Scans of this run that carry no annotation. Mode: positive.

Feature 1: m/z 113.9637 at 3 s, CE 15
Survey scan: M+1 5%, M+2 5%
m/z (Th)	Intensity
52.064	0.36
87.118	0.76
91.977	0.27
96.013	0.38
97.129	0.28
100.996	1.00
113.964	0.20

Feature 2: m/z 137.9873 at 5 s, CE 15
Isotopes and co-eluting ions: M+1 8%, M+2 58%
m/z (Th)	Intensity
96.960	1.00
97.962	0.54
98.960	0.75
106.933	1.00

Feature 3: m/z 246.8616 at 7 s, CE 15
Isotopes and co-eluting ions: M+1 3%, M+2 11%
m/z (Th)	Intensity
120.081	1.00
123.140	0.54
132.905	0.71
144.916	0.79
150.913	0.80
151.920	0.74
170.055	0.57
179.046	0.49
186.825	0.71
188.912	0.52
188.934	0.54
189.004	0.90
190.931	0.84
198.827	0.61
201.211	0.71
227.233	0.72
227.745	0.48
231.832	0.51
233.118	0.97
238.755	0.52
242.757	0.82
243.294	0.48

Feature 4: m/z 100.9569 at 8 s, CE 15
m/z (Th)	Intensity
64.723	1.00

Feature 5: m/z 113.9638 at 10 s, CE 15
m/z (Th)	Intensity
51.988	0.54
67.066	0.27
67.884	0.63
76.915	0.54
90.096	0.25
95.091	0.27
110.972	1.00
113.964	0.24

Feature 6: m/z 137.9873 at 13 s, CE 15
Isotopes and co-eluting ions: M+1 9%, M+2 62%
m/z (Th)	Intensity
56.942	0.72
81.905	0.38
98.961	0.38
100.956	0.38
110.097	1.00

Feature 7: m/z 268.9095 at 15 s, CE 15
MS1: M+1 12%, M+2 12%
m/z (Th)	Intensity
71.893	0.51
95.881	0.61
100.875	1.00
106.963	0.96
111.112	0.68
112.899	0.51
133.039	0.74
138.912	0.74
154.873	0.61
155.078	0.58
155.861	0.46
156.040	0.61
157.875	0.49
175.848	0.75
182.865	0.60
197.096	0.58
212.863	0.63
228.887	0.51
231.136	0.58
253.789	0.54
258.065	0.93
263.793	0.68

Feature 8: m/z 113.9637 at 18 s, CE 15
m/z (Th)	Intensity
52.039	1.00
53.982	0.55
55.934	0.39
65.947	0.45
68.049	0.56
78.988	0.29
88.911	0.38
94.869	0.34
103.081	0.27
103.134	0.34

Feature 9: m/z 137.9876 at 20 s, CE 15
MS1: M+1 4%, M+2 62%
m/z (Th)	Intensity
105.179	1.00

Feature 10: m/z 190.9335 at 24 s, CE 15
m/z (Th)	Intensity
79.053	0.28
108.057	0.34
112.051	0.20
116.931	0.18
132.904	1.00
134.140	0.37
134.893	0.55
135.042	0.41
141.967	0.20
148.113	0.24
165.070	0.60
168.926	0.18
175.926	0.27

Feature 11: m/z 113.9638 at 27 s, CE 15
m/z (Th)	Intensity
53.061	0.40
57.994	0.26
59.919	0.29
64.897	0.30
65.947	0.78
66.962	0.52
67.925	1.00
79.981	0.45
84.000	0.40
87.894	0.34
87.947	0.36
97.109	0.22
98.095	0.57

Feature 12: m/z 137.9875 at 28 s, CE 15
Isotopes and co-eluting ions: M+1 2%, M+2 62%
m/z (Th)	Intensity
86.947	1.00
96.961	0.97
98.962	0.37
100.960	0.37
114.975	0.44
128.009	0.38

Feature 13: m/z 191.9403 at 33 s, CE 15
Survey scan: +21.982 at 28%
m/z (Th)	Intensity
80.049	0.57
116.979	1.00
126.951	0.26
128.964	0.57
132.903	0.77
135.041	0.50
135.045	0.22
138.961	0.25
150.915	0.61
152.905	0.39
170.086	0.46
170.914	0.48

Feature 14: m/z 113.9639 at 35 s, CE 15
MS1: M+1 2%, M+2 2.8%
m/z (Th)	Intensity
51.073	0.74
62.888	0.89
63.073	0.39
70.968	0.47
80.088	0.50
87.070	0.47
103.956	0.45
104.915	1.00
109.076	0.84
109.146	0.79
112.036	0.71

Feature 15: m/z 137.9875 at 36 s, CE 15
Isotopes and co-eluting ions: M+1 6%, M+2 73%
m/z (Th)	Intensity
96.960	0.17
98.963	1.00
100.995	0.34
112.966	0.41

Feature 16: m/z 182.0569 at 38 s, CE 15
m/z (Th)	Intensity
50.059	0.30
50.955	0.41
54.973	0.36
63.906	0.19
67.088	0.14
97.032	0.47
97.968	0.63
97.971	0.26
98.961	1.00
99.037	0.16
104.996	0.24
109.038	0.22
109.856	0.16
120.957	0.22
139.158	0.14
150.916	0.19
153.832	0.22
156.976	0.24
159.803	0.24
165.838	0.19
176.122	0.22
182.059	0.27

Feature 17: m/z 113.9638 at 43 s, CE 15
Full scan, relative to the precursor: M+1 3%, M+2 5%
m/z (Th)	Intensity
51.058	0.30
53.932	0.29
55.061	0.38
57.074	0.74
58.040	0.51
59.020	0.41
61.908	0.70
67.912	0.40
72.028	0.54
75.097	0.45
78.017	0.54
78.953	0.35
79.038	0.44
80.036	0.32
85.115	0.50
85.120	1.00
86.923	0.30
101.065	0.48
105.877	0.33
107.037	0.43
108.007	0.38
108.876	0.44

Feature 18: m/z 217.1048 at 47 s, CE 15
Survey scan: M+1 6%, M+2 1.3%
m/z (Th)	Intensity
61.089	0.15
92.096	0.20
95.928	0.23
98.072	0.18
103.035	0.24
114.963	0.17
119.969	0.15
120.124	0.17
134.952	0.19
156.930	0.17
165.941	0.16
168.998	0.17
172.091	0.25
180.221	0.18
185.159	0.18
188.197	0.20
193.836	0.18
194.938	0.16
203.145	0.24
208.950	0.19
209.818	0.17
217.104	1.00

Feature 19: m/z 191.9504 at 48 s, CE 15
m/z (Th)	Intensity
91.055	0.12
102.926	0.14
118.898	1.00
118.920	0.10
118.951	0.17
132.906	0.26
132.965	0.08
134.902	0.18
134.950	0.18
134.996	0.07
140.961	0.11
144.136	0.08
146.013	0.10
150.916	0.29
150.922	0.22
150.931	0.07
151.948	0.14
152.061	0.12
152.085	0.09
168.920	0.09
168.934	0.13
174.854	0.08

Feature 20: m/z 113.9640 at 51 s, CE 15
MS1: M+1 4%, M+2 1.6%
m/z (Th)	Intensity
51.041	0.37
60.085	0.39
62.987	0.32
64.991	0.26
72.998	0.34
73.998	1.00
76.918	0.25
80.064	0.28
80.930	0.58
95.861	0.40
98.995	0.35

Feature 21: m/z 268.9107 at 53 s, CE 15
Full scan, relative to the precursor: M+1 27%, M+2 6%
m/z (Th)	Intensity
96.865	0.42
96.919	0.55
103.075	0.72
118.979	0.40
127.864	0.49
132.898	0.66
135.869	0.85
137.881	0.79
140.869	0.77
140.878	0.47
150.924	0.69
150.942	0.47
156.970	0.32
157.866	1.00
172.919	0.53
176.906	0.87
190.865	0.60
196.991	0.40
216.835	0.38
226.881	0.55
229.891	0.62
245.877	0.72

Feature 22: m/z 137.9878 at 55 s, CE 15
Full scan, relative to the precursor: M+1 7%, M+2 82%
m/z (Th)	Intensity
50.008	0.29
50.989	0.17
74.069	1.00
79.012	0.12
89.083	0.21
89.952	0.28
94.878	0.20
95.975	0.12
99.935	0.15
101.937	0.14
102.084	0.27
105.985	0.88
111.043	0.17
124.130	0.12
130.101	0.20
131.026	0.35
133.031	0.15
134.890	0.20

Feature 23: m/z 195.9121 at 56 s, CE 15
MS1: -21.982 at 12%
m/z (Th)	Intensity
120.954	0.31
128.974	0.23
134.905	0.22
134.941	0.31
135.938	0.86
136.911	0.35
138.965	1.00
139.874	0.24
150.103	0.49
152.902	0.20

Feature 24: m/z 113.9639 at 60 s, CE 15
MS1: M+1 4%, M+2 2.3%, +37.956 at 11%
m/z (Th)	Intensity
53.054	0.74
55.057	0.40
60.988	0.46
80.049	0.29
83.019	0.72
89.037	1.00
92.873	0.29
94.027	0.23
96.961	0.22
104.018	0.36
104.035	0.39
111.840	0.30

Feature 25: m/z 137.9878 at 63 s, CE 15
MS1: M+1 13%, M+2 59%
m/z (Th)	Intensity
57.989	0.92
67.026	0.30
72.101	0.88
74.004	0.66
86.091	0.64
86.104	0.45
88.924	0.32
90.933	1.00
93.114	0.62
94.923	0.28
98.960	0.64
108.963	0.46
109.127	0.39
119.060	0.35
121.086	0.56

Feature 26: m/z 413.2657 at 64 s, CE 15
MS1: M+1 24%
m/z (Th)	Intensity
204.837	0.28
205.842	0.33
244.796	0.27
244.897	0.31
254.995	0.36
265.807	0.28
276.826	0.26
303.191	0.46
305.224	0.51
309.258	0.27
325.875	0.35
327.805	0.30
327.823	0.24
330.804	0.24
337.007	0.28
340.801	0.28
340.809	0.27
349.794	0.34
355.802	1.00
355.810	0.54
375.200	0.30
413.266	0.40

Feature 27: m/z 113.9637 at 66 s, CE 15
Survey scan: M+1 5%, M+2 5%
m/z (Th)	Intensity
50.946	0.52
54.985	0.54
57.969	0.28
60.014	0.24
64.057	0.35
64.906	0.30
65.992	0.20
72.898	0.63
82.051	0.31
88.991	0.40
97.107	1.00
98.112	0.23
101.098	0.30
106.000	0.44

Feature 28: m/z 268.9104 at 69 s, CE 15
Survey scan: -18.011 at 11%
m/z (Th)	Intensity
97.969	0.36
116.872	0.42
138.879	0.60
148.988	0.48
151.974	0.64
156.889	0.98
161.883	0.43
163.007	0.50
166.869	0.69
169.868	0.38
176.995	0.52
192.884	0.71
193.991	0.76
198.836	0.57
202.897	0.86
210.921	0.43
211.995	0.50
212.864	0.40
238.820	0.55
239.171	0.55
242.888	1.00
254.999	0.93

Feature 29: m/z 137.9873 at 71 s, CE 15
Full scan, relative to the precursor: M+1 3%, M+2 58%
m/z (Th)	Intensity
56.954	0.79
63.962	0.58
66.072	0.51
66.925	0.47
69.988	0.42
83.054	0.37
85.027	0.47
90.879	0.33
97.969	0.63
98.961	0.46
99.868	1.00
108.879	0.49
113.077	0.37
118.937	0.46
127.929	0.65
131.147	0.72
132.849	0.53
134.973	0.35

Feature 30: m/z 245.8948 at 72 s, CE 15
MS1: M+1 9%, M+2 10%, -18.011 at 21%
m/z (Th)	Intensity
93.975	0.31
128.892	0.63
132.904	1.00
141.920	0.37
145.913	0.35
156.046	0.38
158.883	0.38
164.926	0.61
166.932	0.67
168.925	0.44
168.978	0.31
172.863	0.31
188.877	0.40
190.929	0.31
198.000	0.29
206.111	0.75
230.114	0.48
230.954	0.48

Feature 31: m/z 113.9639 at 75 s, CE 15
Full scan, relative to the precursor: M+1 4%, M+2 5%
m/z (Th)	Intensity
64.888	0.29
70.029	0.28
78.912	0.98
80.100	0.46
90.888	0.37
95.887	0.25
96.045	0.51
102.001	0.41
102.038	0.71
104.065	0.49
109.962	1.00

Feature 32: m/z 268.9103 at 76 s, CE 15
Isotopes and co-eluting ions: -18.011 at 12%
m/z (Th)	Intensity
68.925	0.52
93.871	0.35
103.073	0.35
143.918	0.51
161.016	0.56
166.977	0.46
170.871	0.58
174.904	1.00
180.027	0.70
183.867	0.42
184.860	0.91
185.869	0.42
198.932	0.47
210.834	0.35
210.878	0.70
211.879	0.49
212.824	0.35
215.063	0.51
228.890	0.41
246.810	0.49

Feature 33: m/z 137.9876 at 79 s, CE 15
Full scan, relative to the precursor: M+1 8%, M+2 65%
m/z (Th)	Intensity
52.962	0.66
52.968	0.40
53.010	0.66
53.924	0.70
55.994	0.60
59.929	0.40
68.001	0.72
83.946	0.55
96.963	0.43
97.068	0.94
100.140	0.60
102.973	0.87
104.996	0.51
108.052	0.85
109.021	0.85
118.037	0.57
118.887	0.55
119.013	0.45
125.025	0.51
127.889	0.57
135.900	1.00
135.910	0.55

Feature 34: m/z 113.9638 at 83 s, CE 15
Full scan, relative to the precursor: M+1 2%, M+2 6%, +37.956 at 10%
m/z (Th)	Intensity
51.915	0.60
57.973	0.75
59.902	0.91
61.027	0.85
82.100	0.58
92.062	0.79
106.145	1.00
106.903	0.48

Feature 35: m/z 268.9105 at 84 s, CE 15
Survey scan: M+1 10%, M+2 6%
m/z (Th)	Intensity
84.958	0.48
96.937	0.57
156.885	0.50
166.933	0.40
167.921	0.42
171.078	0.38
182.907	0.52
185.862	0.69
191.889	0.45
192.875	0.88
203.863	0.48
205.001	0.45
206.851	0.48
210.881	0.43
212.871	0.52
215.831	0.38
219.075	0.45
228.893	0.69
232.835	0.81
234.867	0.40
264.185	0.36
265.961	1.00

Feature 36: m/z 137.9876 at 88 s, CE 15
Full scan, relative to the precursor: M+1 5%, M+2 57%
m/z (Th)	Intensity
67.079	0.77
71.096	0.50
71.950	0.77
73.913	0.35
76.953	0.41
77.909	0.35
91.859	0.35
96.961	1.00
98.962	0.71
114.085	0.26
117.948	0.34
119.148	0.82
120.970	0.67
130.164	0.34
134.152	0.28

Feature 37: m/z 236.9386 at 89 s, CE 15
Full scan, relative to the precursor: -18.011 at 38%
m/z (Th)	Intensity
55.935	0.36
122.968	0.22
132.905	1.00
132.978	0.41
133.913	0.59
135.959	0.31
149.907	0.71
150.114	0.36
150.910	0.22
150.915	0.73
151.921	0.67
152.907	0.44
153.878	0.38
154.942	0.46
167.914	0.48
168.926	0.49
169.917	0.40
195.910	0.41
196.857	0.53
196.912	0.24
220.913	0.25
231.834	0.23

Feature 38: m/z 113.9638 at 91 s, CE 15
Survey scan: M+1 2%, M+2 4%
m/z (Th)	Intensity
52.902	1.00
52.950	0.47
70.018	0.38
78.952	0.29
80.942	0.22
90.941	0.19
93.038	0.24
94.875	0.23

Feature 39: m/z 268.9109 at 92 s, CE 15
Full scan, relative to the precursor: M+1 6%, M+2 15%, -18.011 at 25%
m/z (Th)	Intensity
82.979	0.25
97.980	0.31
111.892	0.39
131.917	0.30
157.034	0.42
172.897	0.37
184.997	0.28
189.913	0.30
191.914	0.36
195.910	0.50
207.115	0.23
209.835	0.23
210.881	1.00
212.869	0.23
212.922	0.23
236.801	0.26
244.111	0.76
244.933	0.34
267.223	0.37

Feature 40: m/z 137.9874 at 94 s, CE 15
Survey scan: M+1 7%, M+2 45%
m/z (Th)	Intensity
51.010	0.63
51.912	0.39
58.947	0.47
63.981	0.34
64.066	0.56
65.084	0.50
68.089	0.28
68.942	0.27
72.047	0.34
73.881	0.40
75.027	0.53
82.046	0.48
83.948	0.40
92.931	0.73
96.960	1.00
100.993	0.34
105.072	0.39
105.968	0.31
113.917	0.27
124.004	0.34
129.101	0.44
131.991	0.47

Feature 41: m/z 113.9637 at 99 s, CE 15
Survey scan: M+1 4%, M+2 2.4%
m/z (Th)	Intensity
64.022	0.92
66.057	0.65
71.087	1.00
72.938	0.43
74.096	0.55
81.071	0.65
81.082	0.38
83.985	0.35
86.883	0.88
95.101	0.39
97.066	0.38
99.972	0.48
100.934	0.67
111.070	0.75
113.965	0.48

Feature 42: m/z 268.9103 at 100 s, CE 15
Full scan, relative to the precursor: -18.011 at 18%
m/z (Th)	Intensity
66.038	0.62
77.036	0.35
91.054	0.60
128.897	1.00
133.912	0.82
138.960	0.71
140.872	0.42
149.078	0.60
164.997	0.55
176.900	0.65
184.865	0.43
189.870	0.60
201.904	0.42
209.892	0.49
211.834	0.54
211.881	0.69
212.869	0.35
214.156	0.80
218.926	0.51
229.830	0.35
242.242	0.65
258.325	0.80

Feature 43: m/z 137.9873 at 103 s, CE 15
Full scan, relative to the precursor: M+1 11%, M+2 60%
m/z (Th)	Intensity
52.022	0.21
54.058	0.54
55.033	0.21
59.952	0.23
65.081	0.20
78.998	0.34
79.053	0.34
81.938	0.46
84.017	0.21
91.039	0.89
92.986	0.50
96.963	0.29
97.121	0.43
97.973	0.83
98.961	0.56
102.113	0.21
103.929	1.00
116.971	0.32
130.120	0.34

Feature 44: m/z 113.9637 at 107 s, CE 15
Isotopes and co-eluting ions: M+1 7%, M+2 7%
m/z (Th)	Intensity
50.951	0.40
54.024	1.00
54.055	0.46
60.919	0.75
65.010	0.41
65.021	0.47
72.938	0.29
72.955	0.44
73.077	0.39
76.917	0.58
78.977	0.31
85.004	0.64
86.870	0.35
93.026	0.35
97.013	0.75
97.105	0.62
100.072	0.32
100.093	0.31

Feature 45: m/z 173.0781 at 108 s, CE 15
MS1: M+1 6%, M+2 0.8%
m/z (Th)	Intensity
89.940	0.79
103.910	0.33
103.997	0.49
131.085	0.55
138.952	0.34
144.094	0.96
152.952	0.34
158.098	0.72
159.064	1.00
159.165	0.32
167.808	0.40

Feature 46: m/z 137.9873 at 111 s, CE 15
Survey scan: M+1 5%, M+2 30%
m/z (Th)	Intensity
50.915	0.69
51.973	1.00
52.908	0.38
53.922	0.34
59.057	0.34
64.075	0.29
64.961	0.78
68.988	0.47
80.924	0.52
81.939	0.28
83.080	0.33
89.097	0.40
90.002	0.41
90.873	0.64
96.889	0.34
96.907	0.69
96.962	0.78
102.026	0.33
108.064	0.39
110.063	0.83
114.885	0.71
127.962	0.60

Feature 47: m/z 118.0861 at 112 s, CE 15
m/z (Th)	Intensity
77.038	1.00

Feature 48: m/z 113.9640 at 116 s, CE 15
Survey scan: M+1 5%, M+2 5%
m/z (Th)	Intensity
52.006	0.37
53.055	0.53
58.038	0.64
61.977	0.70
63.079	0.62
71.005	0.37
74.974	0.40
76.075	0.46
77.057	0.56
78.930	0.96
84.046	1.00
88.937	0.48
88.971	0.48
90.917	0.52
90.996	0.40
98.127	0.48
105.861	0.34
106.963	0.58
107.001	0.58
107.145	0.34
111.868	0.70
111.955	0.52

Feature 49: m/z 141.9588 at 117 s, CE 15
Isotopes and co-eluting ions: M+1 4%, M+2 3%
m/z (Th)	Intensity
58.068	0.81
84.080	1.00
97.968	0.59
98.959	0.54
101.961	0.42
103.053	0.37

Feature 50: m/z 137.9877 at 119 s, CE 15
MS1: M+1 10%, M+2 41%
m/z (Th)	Intensity
58.062	1.00
68.006	0.59
68.054	0.61
68.927	0.73
69.023	0.42
71.972	0.47
75.899	0.47
81.081	0.73
85.095	0.85
87.878	0.61
90.938	0.78
96.962	0.48
98.045	0.49
99.975	0.68
101.138	0.59
107.909	0.59
109.013	0.42
110.886	0.74
121.105	0.95
125.835	0.54
125.884	0.64
127.081	0.51

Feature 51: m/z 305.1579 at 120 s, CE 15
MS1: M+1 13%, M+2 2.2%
m/z (Th)	Intensity
118.066	0.03
132.903	0.03
134.057	0.03
155.985	0.03
163.884	0.04
163.982	0.04
184.886	0.04
185.115	0.04
192.868	0.03
209.873	0.15
217.004	0.04
228.200	0.03
232.091	0.03
235.874	0.03
246.895	0.02
246.962	0.02
246.973	0.03
248.726	0.04
270.944	0.03
273.773	0.02
284.265	0.02
305.157	1.00

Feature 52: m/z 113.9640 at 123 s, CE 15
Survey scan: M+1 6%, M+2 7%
m/z (Th)	Intensity
51.052	0.73
53.959	0.51
55.913	0.40
59.082	0.50
60.921	0.52
70.899	0.61
70.905	0.80
73.022	0.75
73.941	1.00
76.042	0.82
78.939	0.61
81.077	0.46
83.940	0.59
88.921	0.85
90.046	0.43
91.986	0.45
93.057	1.00
93.956	0.48
94.903	0.39
100.957	0.30
107.986	0.32
112.058	0.36

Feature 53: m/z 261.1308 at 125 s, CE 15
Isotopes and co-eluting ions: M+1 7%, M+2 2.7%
m/z (Th)	Intensity
95.061	0.17
106.070	0.21
106.073	0.33
133.014	0.32
133.169	0.25
136.019	0.24
140.871	0.16
151.921	0.50
172.865	0.17
180.009	0.50
182.057	0.18
203.863	0.28
212.878	0.21
219.877	0.21
228.107	0.20
248.831	0.53
261.132	1.00

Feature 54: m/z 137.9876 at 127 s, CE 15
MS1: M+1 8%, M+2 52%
m/z (Th)	Intensity
64.912	0.81
69.929	0.60
69.976	0.56
75.920	0.77
78.098	0.69
87.935	0.56
87.954	0.73
94.012	0.96
96.960	0.83
99.897	0.67
99.906	0.73
102.122	0.60
103.969	0.96
111.971	0.62
115.915	0.54
117.087	0.65
117.856	0.77
118.019	0.54
120.974	0.85
124.928	0.63
130.960	0.54
132.095	1.00

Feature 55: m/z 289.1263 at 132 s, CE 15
m/z (Th)	Intensity
88.913	0.09
128.872	0.16
138.983	0.08
145.857	0.09
156.890	0.10
156.921	0.17
160.863	0.08
166.006	0.64
166.060	0.25
166.109	0.69
166.822	0.07
166.850	0.19
167.183	0.09
170.081	0.14
173.870	0.09
190.853	0.10
212.848	0.17
237.924	0.13
254.074	0.12
274.093	0.12
274.217	0.12
289.128	1.00

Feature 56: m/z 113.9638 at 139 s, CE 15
m/z (Th)	Intensity
50.025	0.40
51.077	0.51
52.953	0.46
61.045	0.37
63.971	0.47
64.925	0.81
71.956	0.41
76.933	0.52
78.034	0.78
80.001	0.55
83.990	0.66
87.897	0.55
87.976	0.62
89.972	0.41
92.966	0.34
98.907	0.48
99.048	0.47
101.964	1.00
102.934	0.53
109.899	0.71
110.869	0.34
113.965	0.34

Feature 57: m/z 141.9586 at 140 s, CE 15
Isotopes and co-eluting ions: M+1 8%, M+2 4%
m/z (Th)	Intensity
99.961	0.79
99.965	0.88
103.960	1.00
109.712	0.74

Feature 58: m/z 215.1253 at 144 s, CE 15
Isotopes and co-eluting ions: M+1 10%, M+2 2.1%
m/z (Th)	Intensity
57.911	0.41
64.002	0.71
78.034	0.71
89.108	0.49
91.968	0.37
93.893	0.70
97.987	0.55
99.031	0.36
102.998	0.47
104.924	0.76
128.031	0.49
132.088	0.79
134.004	0.64
134.947	0.49
145.978	0.86
160.019	0.53
166.139	0.44
171.091	0.42
175.791	0.66
198.119	0.59
207.813	0.54
215.124	1.00

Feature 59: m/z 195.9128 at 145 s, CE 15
m/z (Th)	Intensity
71.941	0.51
72.937	1.00
83.978	0.56
101.052	0.64
111.968	0.58
113.966	0.32
151.863	0.27
155.975	0.54
156.960	0.47
158.002	0.27
158.968	0.39

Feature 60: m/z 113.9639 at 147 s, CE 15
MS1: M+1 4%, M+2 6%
m/z (Th)	Intensity
50.988	0.28
54.069	0.29
54.950	0.54
58.009	1.00
65.047	0.81
73.045	0.48
80.012	0.33
80.088	0.52
82.966	0.60
83.067	0.50
87.972	0.36
88.022	0.40
89.008	0.47
91.106	0.28
92.939	0.43
99.878	0.34
100.121	0.64
102.028	0.59
102.966	0.39
103.893	0.36
109.997	0.41
110.023	0.36

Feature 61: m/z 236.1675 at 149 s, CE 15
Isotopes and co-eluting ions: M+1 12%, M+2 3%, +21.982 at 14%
m/z (Th)	Intensity
65.071	0.07
93.056	0.11
118.946	0.10
119.008	0.07
131.894	0.07
132.904	1.00
133.905	0.19
133.915	0.24
136.880	0.08
149.908	0.17
150.907	0.11
150.916	0.07
167.917	0.07
169.928	0.11
170.868	0.08
179.037	0.13
180.995	0.08
191.136	0.11
195.910	0.12
200.136	0.19
209.108	0.16

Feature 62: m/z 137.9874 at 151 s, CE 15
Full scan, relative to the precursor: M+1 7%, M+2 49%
m/z (Th)	Intensity
64.978	0.38
72.023	0.33
75.074	0.42
81.080	0.30
88.936	0.26
92.969	0.29
93.872	0.51
94.975	0.38
98.961	0.90
99.104	0.85
100.931	0.34
104.974	0.43
104.995	1.00
108.056	0.33
109.987	0.29
116.858	0.33
118.139	0.33
120.018	0.34
120.112	0.55
120.117	0.46
125.022	0.37
133.165	0.38

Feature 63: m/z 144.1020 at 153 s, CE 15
m/z (Th)	Intensity
144.077	1.00

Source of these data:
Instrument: Waters SYNAPT G2-S
